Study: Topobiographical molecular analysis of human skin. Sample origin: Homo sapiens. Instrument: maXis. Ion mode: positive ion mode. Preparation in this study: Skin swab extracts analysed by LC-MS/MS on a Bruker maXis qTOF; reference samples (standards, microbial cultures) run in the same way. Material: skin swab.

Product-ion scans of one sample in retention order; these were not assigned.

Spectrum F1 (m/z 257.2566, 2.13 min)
#Mass,Relative
103.0754,999
117.0902,963
135.1147,945
111.0789,642
177.1576,642
164.1517,500
95.0857,464
123.1131,446
124.1200,428
201.1918,428
237.0733,428
122.0598,410
137.0596,410
173.1542,410
197.1187,392
149.1340,374
182.0883,374
177.9113,357

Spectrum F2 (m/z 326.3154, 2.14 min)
#Mass,Relative
285.2791,999
286.2827,313
267.2665,245
303.2866,207
247.2454,64
141.1679,57
317.2974,55
304.2929,51
191.1812,49
139.1125,47
117.0966,45
125.1332,45
137.0689,45
141.1277,45
123.1231,44
125.0888,44
185.0839,44
149.1340,42

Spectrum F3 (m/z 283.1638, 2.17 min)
#Mass,Relative
103.0742,999
265.2503,610
173.1566,435
149.1326,404
195.1732,397
135.1164,359
265.1371,351
159.1352,328
201.1828,328
123.1164,320
281.1348,305
139.1077,290
111.1131,275
125.0954,275
95.0844,259
121.1005,259
153.1322,259
167.1443,252

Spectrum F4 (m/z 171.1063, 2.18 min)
#Mass,Relative
169.0517,999
141.0539,825
155.1055,326
126.0299,315
138.0412,293
142.0929,250
109.0319,239
151.1119,239
154.0219,239
133.9238,228
143.1091,228
167.9741,228
113.0932,217
130.9676,217
93.0324,206
111.0809,206
124.9631,206
169.0812,195

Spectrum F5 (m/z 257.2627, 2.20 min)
#Mass,Relative
103.0745,999
125.0958,526
163.1469,491
117.0938,437
159.1364,410
237.2174,384
95.0488,375
111.1178,366
97.1023,339
139.1112,330
109.0632,321
135.1176,321
201.1816,321
188.1718,312
191.1604,312
205.1798,303
167.1454,286
163.0733,268

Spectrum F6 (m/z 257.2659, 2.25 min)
#Mass,Relative
117.0903,999
103.0761,975
139.1117,801
131.1054,629
145.1242,629
173.1539,530
123.1147,505
135.1158,505
107.0852,469
95.0835,456
201.1811,456
237.2249,444
97.1000,432
163.1485,432
121.0994,419
219.2080,407
118.1012,382
109.1014,345

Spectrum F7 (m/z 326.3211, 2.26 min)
#Mass,Relative
285.2786,999
286.2826,302
303.2890,175
267.2679,155
133.0829,87
304.2928,81
111.1159,76
103.0751,70
139.1094,69
265.2480,69
173.1539,63
109.0981,61
268.2722,60
287.2861,56
317.3087,52
214.1020,51
275.2667,51
97.1027,47

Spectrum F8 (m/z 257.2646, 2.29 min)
#Mass,Relative
123.1168,999
237.2172,885
201.1848,856
103.0759,842
167.1427,842
135.1149,742
117.0917,728
163.0749,699
131.1081,685
173.1537,628
215.2009,613
101.0585,585
163.1464,585
149.1367,571
219.2060,542
111.0838,528
197.0784,500
125.0967,428

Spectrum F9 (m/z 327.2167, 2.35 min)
#Mass,Relative
285.2785,999
286.2809,234
267.2670,215
303.2919,211
325.1585,164
243.2318,110
304.2911,108
91.0550,61
117.0910,61
136.0836,61
181.1691,58
109.0555,56
137.1352,54
140.0526,54
241.0384,54
265.2532,54
305.2924,54
95.0847,52

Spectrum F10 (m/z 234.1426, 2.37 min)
#Mass,Relative
217.1063,999
173.0806,280
218.1125,177
155.0724,145
137.0944,81
219.1174,77
101.0566,74
111.0432,74
189.0893,74
179.1064,68
199.0962,68
133.0646,64
140.9812,64
181.1223,64

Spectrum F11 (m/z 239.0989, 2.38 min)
#Mass,Relative
109.1010,999
237.1085,719
95.0850,707
163.0733,451
123.1115,390
99.0416,341
155.1467,341
137.1340,305
200.0848,305
169.9304,292
218.0300,292
218.1562,292
93.0705,280
199.2223,280
205.1903,280
91.0542,268
219.1040,268
110.1004,256

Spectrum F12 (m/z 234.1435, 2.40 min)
#Mass,Relative
217.1064,999
173.0808,439
155.0713,394
199.0946,242
218.1105,118
111.0438,82
139.0766,68
185.0621,68
113.0615,58
197.0004,55
214.0847,55
120.0822,53
179.1012,53
110.9741,50
156.0767,50
158.9662,50
163.1470,50
173.0547,50

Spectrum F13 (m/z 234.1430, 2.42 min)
#Mass,Relative
217.1065,999
173.0802,287
218.1109,219
111.0449,210
155.0684,175
199.0926,117
147.0797,88
129.0538,86
156.0344,57
117.0578,55
212.0735,55
114.9721,53
118.0710,53
115.0360,51
143.1115,51
199.1213,51
109.0680,46
111.0820,46

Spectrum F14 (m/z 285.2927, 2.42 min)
#Mass,Relative
283.1509,999
103.0757,382
139.1103,312
135.1182,297
229.2188,273
255.0558,226
107.0468,219
265.1430,219
131.0473,211
173.1530,203
215.1992,195
247.2421,195
197.1427,187
159.1392,179
195.1033,179
111.0766,172
139.0053,172
232.1580,172

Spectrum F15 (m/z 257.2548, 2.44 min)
#Mass,Relative
103.0738,999
201.1837,712
139.1103,387
117.0897,348
255.1199,310
193.1213,302
121.1001,294
177.1588,294
123.1186,279
133.0632,279
165.0892,271
167.1411,256
131.1090,248
125.0981,240
137.0611,224
136.1185,209
163.0732,209
205.0906,209

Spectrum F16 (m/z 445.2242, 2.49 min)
#Mass,Relative
265.1418,999
266.1461,339
247.1326,324
393.2050,110
248.1397,102
187.1113,98
175.0764,81
437.2225,79
229.1206,74
163.0739,72
193.0854,72
105.0780,69
138.0996,62
211.1192,62
267.1518,62
135.0790,60
229.0333,60
111.1124,57

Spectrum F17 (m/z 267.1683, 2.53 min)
#Mass,Relative
249.1110,999
265.1370,747
109.1018,672
131.0837,402
250.1165,364
128.0626,308
249.1475,280
209.0818,243
232.1308,243
119.0495,233
193.0905,224
123.0480,215
207.1315,215
231.1287,215
104.0586,205
143.0544,205
149.1315,205
188.0792,205

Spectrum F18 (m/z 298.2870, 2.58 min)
#Mass,Relative
257.2472,999
258.2527,252
276.2626,126
275.2592,124
239.2371,117
101.0595,62
145.1235,62
239.0866,57
141.1702,48
140.1092,44
176.1177,44
171.0519,43
103.0747,41
136.0860,41
165.1644,41
123.1154,39
125.0987,39
151.1522,39

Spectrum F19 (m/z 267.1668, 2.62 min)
#Mass,Relative
249.1120,999
128.0609,209
231.1182,195
265.1413,183
219.1057,153
129.0679,150
111.1186,127
250.1154,116
213.1074,112
221.1488,94
226.1240,94
227.0207,94
145.0662,90
251.1143,90
115.0545,86
139.0730,86
141.0686,86
165.1618,86

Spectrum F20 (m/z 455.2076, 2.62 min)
#Mass,Relative
239.0889,999
240.0885,188
453.3436,146
189.0948,143
453.2365,113
103.0268,105
243.1358,98
132.0780,94
277.1437,90
235.2430,86
203.0655,83
279.1332,83
125.0609,79
193.1268,79
453.2852,79
143.1400,75
241.0943,75
367.2610,75

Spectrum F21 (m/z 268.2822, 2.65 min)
#Mass,Relative
249.1138,999
187.0758,277
250.1104,239
251.1244,214
229.2151,201
266.1077,195
95.0858,189
219.1007,176
141.0922,163
141.0639,151
107.0838,145
111.1144,145
123.1230,145
191.1014,145
192.0921,145
209.0444,145
109.0971,138
117.9976,138

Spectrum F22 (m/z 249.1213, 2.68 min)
#Mass,Relative
231.1017,999
187.0734,749
171.0884,718
204.0767,656
156.0659,547
160.0787,547
219.0970,515
132.0553,437
173.0992,437
129.0716,406
159.0777,375
163.1166,375
215.1349,375
217.0798,375
123.0459,359
133.1014,359
174.0632,359
221.1151,359

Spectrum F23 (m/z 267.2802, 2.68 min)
#Mass,Relative
249.1123,999
250.1173,225
187.0773,211
115.0521,164
160.0510,164
135.0767,130
247.1391,117
189.0967,111
105.0670,103
219.1068,100
116.0620,97
205.0875,94
146.0712,89
265.1402,89
213.1248,86
141.0697,83
173.0643,75
205.1334,72

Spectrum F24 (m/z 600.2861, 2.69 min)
#Mass,Relative
249.1111,999
267.1225,722
268.1266,116
250.1141,106
231.0991,96
221.1146,94
219.0993,92
204.0816,89
143.0843,84
121.0647,74
175.0719,69
187.0751,67
156.0569,64
235.0971,64
142.0764,62
170.0821,62
157.0669,59
174.0676,59

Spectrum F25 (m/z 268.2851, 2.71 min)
#Mass,Relative
249.1120,999
250.1154,185
115.0547,95
159.0825,83
129.0703,82
204.0783,67
128.0618,59
187.0744,56
231.1011,56
116.0626,46
141.0691,46
103.0530,46
189.0880,41
221.1168,41
251.1180,39
161.0620,35
174.0683,34
155.0595,33

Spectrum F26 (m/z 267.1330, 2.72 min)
#Mass,Relative
249.1120,999
250.1169,175
265.1388,131
187.0746,111
115.0543,73
129.0698,67
161.0593,61
189.0943,58
109.1014,55
251.1189,51
159.0824,50
141.0703,49
221.1164,49
130.0762,45
174.0631,44
219.1023,42
131.0504,37
265.1048,37

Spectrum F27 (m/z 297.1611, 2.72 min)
#Mass,Relative
257.2470,999
239.0901,307
275.2574,272
239.2370,256
258.2504,211
237.0875,147
240.2375,115
276.2620,107
295.1522,107
211.0714,96
138.1357,83
261.1500,80
289.2660,80
95.0721,72
229.2199,72
117.0888,69
178.1685,69
109.1004,67

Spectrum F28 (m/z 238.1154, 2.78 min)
#Mass,Relative
120.0789,999
192.1039,717
230.9479,371
93.0724,359
124.0314,333
96.0919,320
105.0318,320
125.0587,320
187.0500,320
123.0458,307
147.0929,307
203.0656,295
134.0964,282
165.0928,269
167.0889,269
217.9595,269
99.0441,256
179.1039,256

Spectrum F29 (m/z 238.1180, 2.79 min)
#Mass,Relative
192.1011,999
120.0807,680
166.0893,496
109.1022,369
121.0856,255
229.0875,248
174.1287,205
95.0845,177
113.0488,177
195.0658,170
103.0579,163
123.1208,163
219.1012,163
179.0400,156
185.0270,156
215.0264,156
137.1410,149
165.1159,149

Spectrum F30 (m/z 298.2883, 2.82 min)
#Mass,Relative
257.2477,999
275.2568,213
239.2346,126
221.2268,105
258.2486,97
137.1317,83
195.0741,70
187.1654,66
210.0661,64
276.2581,62
101.0586,58
265.1428,58
296.1541,58
183.0849,54
107.0849,50
145.1235,50
117.0910,49
179.1757,49

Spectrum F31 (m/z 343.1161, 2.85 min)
#Mass,Relative
181.0492,999
163.0757,524
105.0326,294
325.0911,205
182.0524,190
199.0614,163
140.0458,116
326.0941,99
341.1999,89
99.0441,85
137.0579,85
153.0560,85
155.0700,85
138.0272,80
97.0260,78
341.1565,59
283.0759,57
171.0649,55

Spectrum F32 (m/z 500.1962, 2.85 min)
#Mass,Relative
181.0488,999
343.1034,389
325.0884,238
344.1060,190
199.0591,151
337.1042,143
182.0561,135
138.0366,103
233.0709,99
140.0463,95
335.1085,95
191.1493,91
130.1567,87
153.0513,87
232.0733,87
261.0762,87
456.8864,87
154.0590,83

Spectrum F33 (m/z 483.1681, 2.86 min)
#Mass,Relative
181.0497,999
267.1553,257
343.1013,191
182.0539,184
325.0857,149
153.0518,139
110.0381,132
151.0408,132
323.1465,125
481.2490,104
321.1323,90
213.0804,87
283.0834,87
323.0984,87
344.0868,87
433.1787,87
137.0596,83
183.0562,83

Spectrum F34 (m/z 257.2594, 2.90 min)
#Mass,Relative
225.1486,999
103.0743,946
187.1701,946
131.1059,640
167.1402,640
173.1564,586
237.2211,573
159.1398,533
165.0916,533
181.1541,506
117.0901,466
163.1458,413
207.1357,400
163.0772,373
201.1829,373
177.1588,346
255.1279,346
139.0771,320

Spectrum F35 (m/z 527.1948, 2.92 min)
#Mass,Relative
181.0493,999
185.0803,223
365.1358,196
182.0522,185
267.1567,124
343.1025,120
295.1319,103
154.0540,85
327.1593,85
199.0584,72
164.0802,70
186.0840,68
344.1052,68
137.0590,63
268.1569,55
285.1288,54
135.1205,52
474.2638,50

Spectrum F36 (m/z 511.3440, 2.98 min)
#Mass,Relative
267.1567,999
181.0474,119
268.1610,101
343.1068,69
434.7897,55
185.0459,54
287.1353,50
182.0560,48
259.0722,48
269.1364,48
105.0710,46
126.9870,46
224.1045,44
299.0992,44
451.1756,44
227.0877,42
265.1408,42
267.0692,42

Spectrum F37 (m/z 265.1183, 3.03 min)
#Mass,Relative
205.0869,999
209.1205,553
173.0577,521
249.1500,477
263.1252,402
115.0553,358
190.0616,346
217.0831,346
145.0613,214
147.0434,214
203.0759,207
249.1102,207
191.0601,188
111.0830,170
152.0837,163
97.0655,157
175.1428,157
93.0685,151

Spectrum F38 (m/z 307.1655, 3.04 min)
#Mass,Relative
305.1378,999
268.0773,500
266.0532,480
120.0843,461
125.0973,461
145.0684,442
211.1278,442
187.0983,423
222.1059,423
235.1636,423
252.1745,423
123.1208,404
269.1244,404
93.0676,384
137.0618,384
172.0283,384
189.0866,384
197.0366,384

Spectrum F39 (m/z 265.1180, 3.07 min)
#Mass,Relative
209.1180,999
205.0862,851
190.0650,725
173.0595,703
249.1477,629
210.1180,377
263.1226,355
207.1000,274
217.0860,274
247.0971,266
231.1373,259
227.0555,252
167.1077,222
166.0881,192
173.0913,192
109.1010,185
174.0588,185
123.1164,178

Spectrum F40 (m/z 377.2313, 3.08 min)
#Mass,Relative
189.1126,999
171.1022,914
172.1013,306
248.1375,240
125.0995,163
181.0461,139
221.1410,89
327.1636,89
338.0086,89
119.0842,85
305.1751,85
375.1949,85
227.0907,81
249.1465,81
153.0906,77
185.0733,77
227.0158,77
246.1616,77

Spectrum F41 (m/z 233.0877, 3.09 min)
#Mass,Relative
217.1074,999
155.0732,437
105.0343,375
173.0822,364
109.0286,239
137.1433,239
159.0439,239
163.0733,239
164.9984,239
204.1066,239
215.0050,239
231.1443,239
171.0882,229
176.9630,218
136.0860,208
111.0495,198
165.0903,198
179.0666,198

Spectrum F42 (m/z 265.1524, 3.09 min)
#Mass,Relative
209.1147,999
205.0890,730
249.1564,666
107.0859,603
149.0950,523
245.0703,492
143.0947,428
210.1237,396
229.1386,381
263.0860,381
137.0293,365
191.1096,365
217.0851,365
235.0985,365
162.9388,349
189.1290,349
263.1285,349
115.0585,333

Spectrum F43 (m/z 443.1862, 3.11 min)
#Mass,Relative
233.0777,999
234.0872,153
231.1020,115
224.1581,74
434.1970,71
271.1329,68
356.1521,68
105.0608,65
234.8954,65
171.1064,62
222.0970,62
321.1179,62
341.1918,62
393.2364,62
153.0931,59
231.1413,59
247.1014,59
341.0670,59

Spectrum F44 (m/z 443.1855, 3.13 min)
#Mass,Relative
233.0792,999
234.0827,149
441.2448,116
387.2195,57
407.2125,54
290.1007,52
423.2633,52
137.0944,50
243.1884,50
371.1729,50
182.0747,47
357.0456,47
123.0435,45
191.1096,45
245.1176,45
382.2474,45
383.1264,45
404.1771,45

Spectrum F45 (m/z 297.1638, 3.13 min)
#Mass,Relative
257.2473,999
275.2561,425
258.2487,272
239.2349,238
123.1163,107
239.9039,107
109.0638,104
125.1320,95
115.0757,79
128.9843,76
263.1683,76
107.0488,73
144.0954,73
157.1664,73
187.1756,73
105.0383,70
117.0931,70
149.1290,70

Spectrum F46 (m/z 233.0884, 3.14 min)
#Mass,Relative
217.1092,999
199.0988,463
173.0811,439
231.0990,353
171.7911,305
198.1293,292
215.1332,292
180.1163,280
191.1234,268
214.1225,268
111.0746,244
159.1191,232
178.1286,232
177.0884,219

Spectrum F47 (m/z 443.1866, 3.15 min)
#Mass,Relative
233.0777,999
234.0803,129
407.2086,129
235.0880,93
264.2047,87
205.1133,81
393.2246,81
183.1064,77
130.0749,74
175.9620,74
212.9604,74
262.0954,71
265.1039,71
324.8911,71
380.1474,71
424.2210,71
426.2217,71
185.1081,68

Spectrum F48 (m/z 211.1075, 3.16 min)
#Mass,Relative
149.0594,999
105.0334,440
150.0601,108
149.0956,55
106.0395,51
205.0137,51
209.1145,51
184.0708,49
191.1082,49
109.0618,47
123.0436,47
107.0847,45
110.0690,45
156.9721,45
159.0815,42
171.9918,42
209.0817,42
149.9386,40

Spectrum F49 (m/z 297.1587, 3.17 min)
#Mass,Relative
257.2462,999
258.2501,232
275.2564,224
151.1478,147
159.1328,105
123.1151,94
279.1345,91
239.2370,89
117.0918,80
280.1403,80
240.2411,77
263.1329,77
214.0847,75
225.0847,72
253.1194,69
107.0489,66
133.1082,66
251.1431,66

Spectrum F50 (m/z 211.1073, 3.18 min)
#Mass,Relative
149.0593,999
105.0329,424
150.0630,276
133.1013,67
135.1167,58
191.1071,51
193.1229,51
147.1158,46
170.0677,46
151.1133,43
192.0727,39
145.0229,32
163.1159,32
209.0788,32
123.0413,31
151.0856,31

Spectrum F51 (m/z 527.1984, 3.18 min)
#Mass,Relative
181.0491,999
185.0784,358
343.1045,314
182.0516,178
199.0588,175
325.0867,172
153.0546,164
344.1038,111
110.0363,108
233.0742,100
125.0578,97
355.0910,75
152.0444,72
108.0219,69
142.0621,67
131.9455,64
154.0679,64
166.0701,64

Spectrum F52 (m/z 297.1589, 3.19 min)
#Mass,Relative
257.2463,999
258.2507,329
239.2372,247
275.2605,185
276.2595,136
123.1201,114
279.1315,89
237.0902,84
117.0901,79
221.2226,74
125.1334,72
133.0648,72
252.1492,67
168.1854,64
177.0873,64
121.0660,62
153.1303,62
259.2161,62

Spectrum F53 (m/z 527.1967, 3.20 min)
#Mass,Relative
181.0504,999
185.0806,335
343.1023,271
199.0598,118
186.0818,81
153.0541,77
317.1408,71
154.0609,61
140.0455,58
182.0542,55
325.0878,55
525.2551,45
319.1580,43
327.1190,42
390.0729,42
267.0901,40
227.0727,38
109.0223,36

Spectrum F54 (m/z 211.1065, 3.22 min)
#Mass,Relative
149.0597,999
105.0332,435
150.0639,107
106.0337,54
123.0436,40
165.1261,39
195.1049,39

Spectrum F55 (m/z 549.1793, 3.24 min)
#Mass,Relative
337.1049,999
181.0482,188
338.1029,172
233.0788,164
183.0580,160
527.5036,116
187.1668,108
422.1719,108
458.5237,108
283.1535,104
292.0987,104
505.4941,100
520.0082,100
184.0789,96
186.0804,96
470.9745,96
546.1430,96
230.9237,92

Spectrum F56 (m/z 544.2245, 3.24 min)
#Mass,Relative
181.0490,999
343.1030,326
185.0815,224
182.0518,220
337.1050,195
153.0538,143
325.0897,100
199.0594,95
498.4923,95
111.0432,87
233.0770,75
293.0920,75
154.0623,73
171.0668,71
140.0456,67
489.4817,64
126.0623,58
344.1025,58

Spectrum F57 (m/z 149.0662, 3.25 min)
#Mass,Relative
105.0344,999
128.9572,155
106.0719,135
105.0710,129
130.0103,122

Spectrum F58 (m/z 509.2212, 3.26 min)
#Mass,Relative
181.0498,999
343.1038,201
344.1059,166
325.0928,142
151.0679,115
183.0553,110
345.1268,94
140.0448,91
199.0576,78
124.0491,75
156.1214,75
281.1097,72
95.0856,70
139.0521,70
221.1499,64
145.1091,59
153.0534,59
233.1284,59

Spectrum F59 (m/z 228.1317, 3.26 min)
#Mass,Relative
149.0600,999
105.0337,272
150.0623,145
211.0932,59
212.0967,53
204.9625,52
225.0609,49
163.9428,40
116.9976,34
121.1018,34
128.0782,34
171.1168,33
181.9509,32
97.0675,30
126.0947,30
150.0993,30
175.1560,30
195.0907,30

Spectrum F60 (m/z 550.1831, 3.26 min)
#Mass,Relative
337.1042,999
338.1078,850
233.0773,314
500.3801,239
527.9759,206
239.9655,198
425.2372,198
498.5183,198
519.5097,198
497.1875,182
279.0568,173
312.0901,173
517.3243,173
528.4890,173
134.0895,165
325.1062,165
332.1486,165
353.8783,165

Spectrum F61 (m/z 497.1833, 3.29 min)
#Mass,Relative
151.0389,999
169.0485,329
185.0812,317
313.0921,260
295.0810,156
275.0862,124
97.0258,106
108.0204,96
152.0428,96
297.1488,94
153.0571,92
170.0522,92
233.0768,92
236.1189,89
495.2869,74
139.0410,69
478.2206,64
185.0350,62

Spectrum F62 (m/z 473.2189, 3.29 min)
#Mass,Relative
263.1212,999
315.1250,959
120.0843,919
121.0667,919
169.0520,879
237.0935,879
295.1306,879
329.1010,879
424.1104,879
95.0856,839
181.1183,839
267.1504,839
349.0179,839
399.1248,839
151.0238,799
277.0775,799
453.3190,799
156.0766,759

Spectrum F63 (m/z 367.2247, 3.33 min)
#Mass,Relative
365.1373,999
251.1257,371
365.1926,215
309.1697,170
252.1270,120
243.0968,95
349.2016,84
107.0846,75
167.1119,75
189.1658,75
267.1666,75
201.1434,73
267.0951,70
299.0578,70
207.0655,64
220.1014,64
349.1330,64
119.0842,61

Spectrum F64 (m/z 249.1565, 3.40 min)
#Mass,Relative
201.0898,999
247.1262,999
123.1185,928
231.1411,928
232.0609,928
105.0709,892
116.0618,821
137.0245,785
95.0875,750
218.1031,750
233.0933,750
105.0342,714
109.1023,714
114.0656,714
142.0123,714
164.0954,714
195.0600,714
205.1189,714

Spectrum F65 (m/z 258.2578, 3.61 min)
#Mass,Relative
225.1546,999
95.0817,710
121.1082,657
130.9630,657
241.1445,657
132.1099,631
223.1315,631
103.0775,605
198.0592,605
227.1324,605
240.1286,605
256.0726,605
213.1082,578
102.0965,552
195.1616,552
256.0281,552
101.0585,526
104.0808,526

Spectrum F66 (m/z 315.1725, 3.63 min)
#Mass,Relative
107.0485,999
133.0642,409
149.0581,389
277.1197,177
134.0654,173
150.0635,142
297.1715,138
177.0915,134
313.2712,134
105.0700,130
143.0757,122
191.1071,122
299.1506,114
229.0598,102
313.2360,102
191.0793,98
279.1980,98
103.0550,94

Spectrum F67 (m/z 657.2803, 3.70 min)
#Mass,Relative
181.0496,999
343.1042,390
182.0528,178
149.0608,160
339.1590,137
325.0989,134
326.0865,130
339.1163,104
405.1716,104
193.0859,100
617.2807,100
127.0766,97
390.1082,97
454.2931,97
125.0608,93
157.0616,93
415.1436,93
321.1516,89

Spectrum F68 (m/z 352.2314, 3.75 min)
#Mass,Relative
350.2032,999
211.1323,868
147.0996,521
133.0278,500
136.0905,500
193.1241,500
249.1493,500
277.2229,500
325.1310,500
115.0530,478
336.0330,478
349.1886,478
189.1302,456
196.0776,456
224.0775,456
103.0731,434
129.0226,434
133.0829,434

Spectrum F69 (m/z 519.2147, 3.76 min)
#Mass,Relative
188.1090,999
507.4984,963
208.0393,928
363.1725,928
516.8120,892
175.1164,857
401.1051,857
210.1466,821
247.2388,821
250.9130,821
290.1310,821
432.1278,821
146.0686,785
190.9556,785
192.8864,785
196.1111,785
216.9303,785
225.0458,785

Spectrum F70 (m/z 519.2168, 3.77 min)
#Mass,Relative
507.4915,999
319.1542,649
321.1799,599
357.1809,466
412.8649,433
216.1551,416
237.0975,416
517.2751,416
181.0889,400
217.0504,383
322.6730,383
169.1253,366
419.2398,366
233.1223,349
339.1493,349
444.1338,349
210.0228,333
245.9245,333

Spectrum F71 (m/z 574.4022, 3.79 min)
#Mass,Relative
167.0717,999
557.3530,868
503.3239,825
97.0283,608
148.1013,586
221.1350,543
135.0812,521
203.1079,521
537.9967,521
568.8101,500
151.0776,478
265.1393,478
267.1601,478
320.1316,478
343.0561,478
404.2330,478
485.3336,478
171.0986,456

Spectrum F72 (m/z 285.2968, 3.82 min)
#Mass,Relative
253.1813,999
268.1488,912
95.0817,565
109.0991,565
199.2053,565
121.0667,543
209.1206,543
259.1616,543
233.1496,522
267.1952,522
97.0635,478
121.0426,478
137.1314,478
131.0540,456
153.1348,456
181.1530,456
187.1667,456
211.1681,456

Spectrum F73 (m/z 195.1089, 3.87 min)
#Mass,Relative
105.0335,999
123.0437,210
135.1170,142
175.1467,139
106.0391,125
133.1016,91
185.0945,77
177.0932,71
193.1240,71
107.0848,68
139.0478,65
97.0635,62
135.0558,62
145.0947,62
170.0236,62
123.0832,60
136.9245,60
151.1118,60

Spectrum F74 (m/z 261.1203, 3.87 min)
#Mass,Relative
225.1494,999
134.0319,773
149.1411,773
151.1411,741
259.2609,741
130.0409,709
192.0805,709
209.1478,709
129.0633,676
105.0689,645
194.9851,645
145.0492,612
203.0343,612
203.1051,612
259.1141,548
